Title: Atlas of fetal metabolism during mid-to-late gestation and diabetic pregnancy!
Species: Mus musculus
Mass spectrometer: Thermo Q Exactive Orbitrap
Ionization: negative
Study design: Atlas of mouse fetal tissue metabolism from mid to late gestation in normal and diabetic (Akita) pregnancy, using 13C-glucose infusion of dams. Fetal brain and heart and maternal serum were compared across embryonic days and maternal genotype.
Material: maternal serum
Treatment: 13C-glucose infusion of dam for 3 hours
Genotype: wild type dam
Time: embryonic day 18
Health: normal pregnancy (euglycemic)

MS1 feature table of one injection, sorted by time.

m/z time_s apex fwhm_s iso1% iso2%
214.996 425 6.1e5 30 21 32
375.113 425 5.9e5 18 - -
89.023 428 5.0e6 15 - -
101.023 428 2.4e6 12 - -
74.022 428 1.0e6 12 - -
218.041 431 7.1e6 36 - -
154.061 431 5.1e6 30 6 -
220.048 431 3.6e6 36 - -
219.035 431 2.9e6 36 - -
220.039 431 2.3e6 36 4 -
222.045 431 1.2e6 36 - -
214.998 431 6.2e5 33 21 31
215.031 434 7.5e7 36 20 33
221.052 434 4.5e7 36 - -
223.049 434 1.5e7 36 - -
94.979 434 2.0e6 54 - -
130.049 434 1.9e6 21 5 -
88.039 437 7.7e6 21 7 4
130.060 437 3.3e6 21 5 -
91.049 437 1.3e6 21 - -
215.068 437 5.7e5 15 - -
161.044 440 2.1e6 30 - -
310.124 440 1.7e6 18 29 22
74.022 440 1.6e6 12 - -
123.990 440 1.2e6 12 - -
124.000 440 8.4e5 12 - -
432.127 440 8.1e5 21 38 30
123.969 440 8.0e5 18 - -
316.144 440 8.0e5 18 - -
371.158 440 6.3e5 24 - -
179.055 443 9.7e6 27 19 12
304.069 443 9.2e6 21 23 14
89.023 443 7.3e6 24 11 8
185.075 443 5.8e6 27 - -
310.090 443 5.5e6 21 2 4
92.033 443 4.6e6 33 - -
113.023 443 4.5e6 30 - -
101.023 443 3.7e6 24 - -
249.021 443 3.1e6 21 5 9
119.033 443 2.9e6 33 - -
118.040 443 2.7e6 33 - -
71.012 443 2.4e6 30 - -
365.138 443 2.1e6 24 22 15
307.113 443 1.8e6 24 - -
105.036 443 1.8e6 33 - -
123.047 443 1.7e6 30 - -
359.118 443 1.6e6 24 - -
143.033 443 1.5e6 27 - -
167.064 443 1.3e6 30 - -
123.991 443 1.3e6 21 - -
313.134 443 1.2e6 24 21 16
182.065 443 1.0e6 27 23 -
307.079 443 9.9e5 21 24 -
114.026 443 9.3e5 27 - -
149.053 443 7.9e5 33 - -
131.033 443 7.4e5 33 - -
79.955 443 7.4e5 18 - -
308.117 443 7.0e5 24 - -
360.121 443 6.8e5 24 - -
124.002 443 6.8e5 21 - -
102.026 443 6.7e5 30 - -
124.043 443 6.5e5 18 - -
120.037 443 5.8e5 30 - -
115.029 443 5.7e5 30 - -
309.120 443 5.6e5 24 - -
124.006 446 1.2e8 24 2 4
373.123 446 3.9e6 30 23 12
367.103 446 3.4e6 30 41 28
379.144 446 1.2e6 30 - -
125.005 446 8.8e5 21 - -
372.129 446 8.5e5 30 - -
366.107 446 8.2e5 30 - -
370.113 446 7.6e5 30 - -
271.003 449 8.8e5 27 - -
124.042 449 6.8e5 12 - -
193.034 449 6.7e5 42 13 -
145.060 452 6.2e7 21 18 12
325.124 452 1.0e7 21 - -
331.144 452 6.2e6 21 19 13
326.127 452 3.9e6 21 - -
327.130 452 3.1e6 21 - -
148.070 452 2.4e6 21 10 3
328.134 452 2.0e6 21 37 -
127.050 452 1.7e6 21 15 10
128.034 452 9.1e5 24 16 11
330.140 452 8.6e5 21 - -
292.057 452 6.9e5 21 20 12
270.075 452 6.1e5 21 17 14
131.045 455 7.1e6 18 5 -
311.108 455 1.4e6 18 25 -
294.990 455 1.2e6 27 10 62
317.128 455 7.9e5 18 - -
289.994 455 7.2e5 33 10 -
165.018 455 6.1e5 51 - -
132.029 458 4.5e6 15 4 -
191.018 458 1.8e6 36 - -
383.098 458 1.6e6 18 - -
266.087 458 1.6e6 18 28 14
272.107 458 9.1e5 18 6 -
286.059 461 8.9e6 18 23 13
215.066 461 7.2e6 12 9 -
292.079 461 4.4e6 15 - -
245.011 461 2.9e6 15 9 5
275.022 461 1.9e6 18 11 4
263.008 461 1.4e6 15 - -
233.077 461 1.0e6 9 - -
289.069 461 8.8e5 20 21 -
475.097 464 1.2e6 15 29 17
509.091 467 1.8e6 17 32 18
515.111 467 9.7e5 17 - -
328.963 473 2.0e6 24 12 -
163.953 473 1.1e6 18 18 -
291.028 473 1.1e6 31 11 -
164.064 473 9.7e5 15 12 -
329.182 473 9.6e5 22 - -
291.141 473 7.9e5 18 18 -
291.096 473 7.6e5 30 - -
329.029 476 3.6e8 22 10 2
164.010 476 2.5e8 18 11 -
291.082 476 1.8e8 24 11 2
659.065 476 2.3e7 18 21 6
721.065 476 1.8e7 18 24 7
494.047 476 1.0e7 15 38 -
333.022 476 6.8e6 22 10 2
166.006 476 4.6e6 22 12 -
989.102 476 2.5e6 18 36 15
651.076 476 2.3e6 15 51 -
659.566 476 2.1e6 15 12 12
164.509 476 1.5e6 18 21 38
824.084 476 1.2e6 18 64 -
73.231 476 1.1e6 15 - -
973.124 476 1.0e6 15 56 33
705.088 476 1.0e6 15 35 25
82.257 476 8.8e5 22 - -
329.531 476 8.7e5 15 - -
80.120 476 8.5e5 15 - -
663.058 476 7.9e5 18 27 10
725.058 476 7.5e5 18 - -
337.018 476 7.2e5 18 - -
816.095 476 7.0e5 15 85 -
168.005 476 6.6e5 15 - -
313.052 479 5.1e7 22 18 12
156.021 479 2.6e7 22 12 -
643.088 479 9.2e6 15 34 18
157.020 479 3.5e6 18 11 -
486.058 479 3.1e6 15 50 -
164.034 479 2.4e6 18 11 -
328.968 479 2.1e6 30 11 -
329.013 479 2.1e6 22 - -
164.004 479 1.9e6 15 - -
434.071 479 1.7e6 18 20 -
163.955 479 1.6e6 15 12 -
104.034 479 1.4e6 24 - -
165.008 479 1.3e6 18 23 -
328.870 479 1.3e6 22 11 -
291.031 479 1.1e6 30 11 -
291.069 479 9.7e5 24 - -
351.011 479 8.2e5 27 12 -
290.950 479 6.7e5 22 15 -
627.110 479 6.7e5 15 48 37
248.017 482 1.9e6 19 17 -
329.090 482 1.7e6 24 - -
163.985 482 1.7e6 16 - -
247.016 482 1.0e6 16 - -
291.132 482 9.9e5 16 - -
247.517 482 9.5e5 19 - -
827.080 482 8.5e5 16 19 -
497.042 485 5.7e6 22 13 2
496.042 485 2.8e6 19 - -
495.040 485 2.4e6 19 - -
504.124 485 6.8e5 16 37 10
174.087 492 4.0e6 16 22 7
174.039 492 2.2e6 16 8 -
131.081 492 1.5e6 16 11 5
315.040 495 5.1e6 19 10 2
343.993 495 5.1e6 19 11 2
176.992 495 7.3e5 22 19 -
352.995 498 5.0e6 22 - -
351.996 498 3.7e6 16 - -
354.992 498 2.6e6 22 23 67
353.993 498 1.6e6 12 - -
175.993 498 1.2e6 22 11 -
286.002 498 5.8e5 22 10 -
171.005 501 1.2e6 15 4 -
347.999 504 3.8e6 18 - -
173.495 504 9.1e5 18 32 -
274.103 504 6.8e5 18 30 21
191.018 507 1.1e7 25 9 2
209.029 507 4.1e6 25 8 1
347.001 507 3.4e6 19 - -
401.055 507 1.7e6 19 18 7
383.045 507 1.1e6 19 19 7
348.996 507 1.1e6 16 14 15
419.066 507 1.0e6 19 19 8
172.996 507 9.0e5 16 7 -
147.028 510 8.3e6 27 8 2
129.018 510 4.8e6 27 8 2
239.015 510 1.9e6 15 6 8
87.007 510 6.2e5 27 6 -
117.018 516 1.1e6 18 12 7
353.148 516 7.2e5 24 - -
164.010 528 1.3e8 12 - -
145.013 528 3.3e6 18 17 10
101.023 528 8.4e5 18 - -
190.034 532 1.0e6 18 7 -
164.065 535 1.3e6 40 - -
291.069 535 9.8e5 46 - -
351.011 535 7.0e5 61 - -
328.864 535 5.8e5 36 - -
163.987 538 1.7e6 30 11 -
291.029 538 1.2e6 40 - -
291.065 538 1.1e6 43 - -
291.214 538 9.0e5 24 - -
328.876 538 6.7e5 24 - -
291.082 541 1.7e8 43 11 2
427.005 541 3.1e7 21 10 2
96.968 541 3.0e7 21 - -
389.059 541 4.7e6 18 12 -
757.042 541 3.9e6 21 24 8
194.945 541 3.2e6 15 - -
524.981 541 3.1e6 15 13 -
78.957 541 2.2e6 21 - -
543.035 541 2.1e6 21 42 -
328.968 541 1.6e6 36 - -
165.008 541 1.1e6 33 25 -
176.934 541 1.1e6 15 - -
164.017 541 1.1e6 24 14 -
164.509 541 1.0e6 36 - -
329.055 541 7.6e5 40 - -
583.171 541 6.1e5 27 - -
430.998 541 6.1e5 21 - -
329.029 544 2.9e8 43 10 2
164.010 544 2.0e8 27 11 -
659.065 544 1.2e7 33 23 5
721.065 544 1.0e7 33 25 8
333.022 544 5.5e6 43 13 -
494.047 544 4.6e6 33 35 -
166.006 544 4.6e6 30 2 11
411.028 544 4.6e6 24 22 13
741.064 544 1.4e6 21 35 19
179.055 544 1.2e6 21 - -
291.137 544 1.2e6 27 13 -
989.102 544 9.8e5 36 39 14
708.053 544 9.4e5 21 47 -
290.950 544 9.3e5 52 9 -
535.046 544 9.1e5 21 46 -
659.566 544 8.4e5 36 16 -
82.257 544 7.1e5 43 - -
337.018 544 6.0e5 36 - -
329.045 547 1.4e6 43 - -
163.985 547 8.0e5 33 22 -
133.013 550 3.4e7 21 - -
134.016 550 8.0e6 18 4 17
135.019 550 3.6e6 18 - -
136.023 550 2.5e6 12 13 -
115.002 550 2.4e6 21 - -
328.871 550 1.5e6 52 10 -
651.076 550 1.3e6 27 58 -
164.017 550 1.1e6 21 - -
329.003 550 6.3e5 43 - -
643.088 553 9.0e6 30 37 17
486.058 553 2.4e6 30 43 -
164.034 553 1.5e6 12 - -
973.124 553 7.5e5 30 46 33
156.021 556 3.7e7 34 15 -
705.088 556 1.1e6 34 40 25
329.182 556 7.4e5 40 - -
329.100 556 7.2e5 43 - -
312.992 556 6.3e5 18 - -
478.069 556 5.7e5 28 66 -
313.052 559 9.1e7 37 22 13
157.020 559 4.4e6 34 11 -
291.134 559 8.0e5 21 - -
627.110 562 1.9e6 25 54 33
291.024 562 6.6e5 49 - -
312.905 562 6.3e5 34 24 13
313.033 562 5.8e5 34 - -
291.214 565 6.0e5 19 - -
207.013 571 1.9e6 25 8 -
343.993 571 1.6e6 13 - -
135.028 574 4.2e6 26 6 -
94.979 578 1.6e6 33 - -
353.009 581 3.0e6 19 14 6
427.963 581 2.7e6 23 10 15
194.945 584 7.3e5 38 - -
230.996 587 2.9e6 20 8 4
199.968 587 8.7e5 20 3 9
209.029 591 6.5e5 34 13 8
96.959 612 8.0e5 10 - -
88.986 612 8.0e5 10 2 -
254.980 615 5.2e6 21 8 4
194.926 626 3.7e7 17 0 9
96.958 626 3.1e7 13 0 5
216.908 626 1.9e6 24 - -
314.875 626 1.3e6 17 - -
173.008 633 7.1e6 20 - -
174.011 633 1.8e6 20 - -
175.014 633 8.8e5 17 - -
129.018 636 2.2e6 20 - -
288.986 636 1.1e6 10 24 13
191.018 643 8.5e7 17 - -
192.021 643 2.1e7 17 - -
193.025 643 1.1e7 17 - -
194.028 643 4.2e6 17 21 3
111.007 643 2.6e6 20 - -
212.988 643 1.9e6 17 20 13
230.998 643 1.2e6 20 21 14
116.927 723 7.0e5 40 - -
145.097 727 2.2e7 20 6 -
94.979 727 1.4e6 20 - -
313.184 727 7.4e5 20 12 -
185.089 727 5.9e5 27 6 -
173.103 756 1.0e7 26 9 1
131.081 756 7.5e5 26 6 -
195.085 756 7.4e5 30 9 2
94.979 760 1.3e6 26 - -
166.053 797 7.7e5 24 - -
166.053 811 7.7e5 14 - -
238.891 829 6.8e5 25 - -
166.053 864 7.8e5 49 - -
94.979 871 1.4e6 18 - -
94.979 889 1.4e6 25 - -
166.053 889 8.2e5 25 - -
166.053 913 8.0e5 87 - -
94.979 952 1.3e6 18 - -
100.984 966 2.2e6 25 - -
94.979 973 1.5e6 45 - -
100.973 990 6.5e5 39 - -
96.987 993 1.5e6 16 - -
188.869 993 6.3e5 26 - -
188.968 993 6.0e5 29 - -
188.938 997 9.2e7 29 2 1
228.931 997 8.5e7 22 2 1
122.966 997 8.3e7 29 1 1
294.902 997 5.0e7 22 3 2
400.866 997 3.9e7 19 5 2
334.895 997 3.9e7 22 4 2
162.958 997 2.4e7 29 1 1
206.948 997 2.4e7 26 2 1
140.976 997 2.0e7 29 1 1
312.913 997 1.3e7 22 4 3
347.884 997 1.2e7 19 5 -
440.858 997 1.2e7 19 5 2
367.880 997 1.0e7 19 6 -
272.921 997 8.5e6 22 4 2
506.829 997 7.6e6 19 5 3
612.794 997 6.6e6 19 8 3
277.923 997 3.3e6 22 4 -
546.822 997 3.1e6 19 6 4
484.848 997 2.8e6 19 6 4
824.722 997 2.8e6 19 9 5
268.923 997 2.5e6 22 - -
378.884 997 2.5e6 22 5 -
145.982 997 2.1e6 29 - -
314.899 997 1.6e6 19 - -
356.902 997 1.4e6 22 6 -
718.758 997 1.3e6 23 12 -
930.686 997 1.2e6 19 13 -
246.941 997 1.1e6 22 - -
559.811 997 1.1e6 19 - -
348.386 997 9.4e5 19 63 -
579.807 997 8.9e5 19 - -
665.775 997 7.9e5 23 11 -
401.368 997 7.1e5 19 - -
82.973 997 6.9e5 20 - -
453.848 997 6.1e5 19 - -
187.954 997 6.0e5 29 23 -
685.771 997 5.7e5 19 - -
632.789 997 5.7e5 23 - -
100.984 999 4.9e7 39 1 1
166.956 999 3.2e7 29 2 1
184.966 999 2.1e7 29 2 1
144.974 999 1.0e7 35 2 1
171.959 999 5.9e6 22 3 -
237.931 999 1.6e6 22 - -
80.010 999 1.2e6 36 - -
100.000 999 1.2e6 29 - -
343.895 999 9.5e5 19 - -
368.382 999 9.0e5 19 65 -
188.965 999 8.1e5 19 - -
165.972 999 7.5e5 25 - -
228.967 999 6.9e5 19 - -
188.929 999 6.8e5 29 - -
253.926 999 6.4e5 22 - -
122.979 999 5.9e5 22 - -
228.919 999 5.7e5 22 - -
408.853 1003 2.6e6 15 9 -
375.867 1003 2.1e6 15 - -
122.951 1003 9.8e5 29 - -
840.695 1003 9.4e5 12 - -
100.994 1003 6.2e5 25 - -
734.731 1003 5.7e5 15 - -
416.840 1006 9.5e6 16 6 5
456.832 1006 3.6e6 16 5 7
355.871 1006 3.1e6 15 10 -
522.803 1006 2.4e6 15 6 8
628.767 1006 1.7e6 15 - -
500.822 1006 1.4e6 16 - -
562.796 1006 1.3e6 15 - -
394.858 1006 1.1e6 16 - -
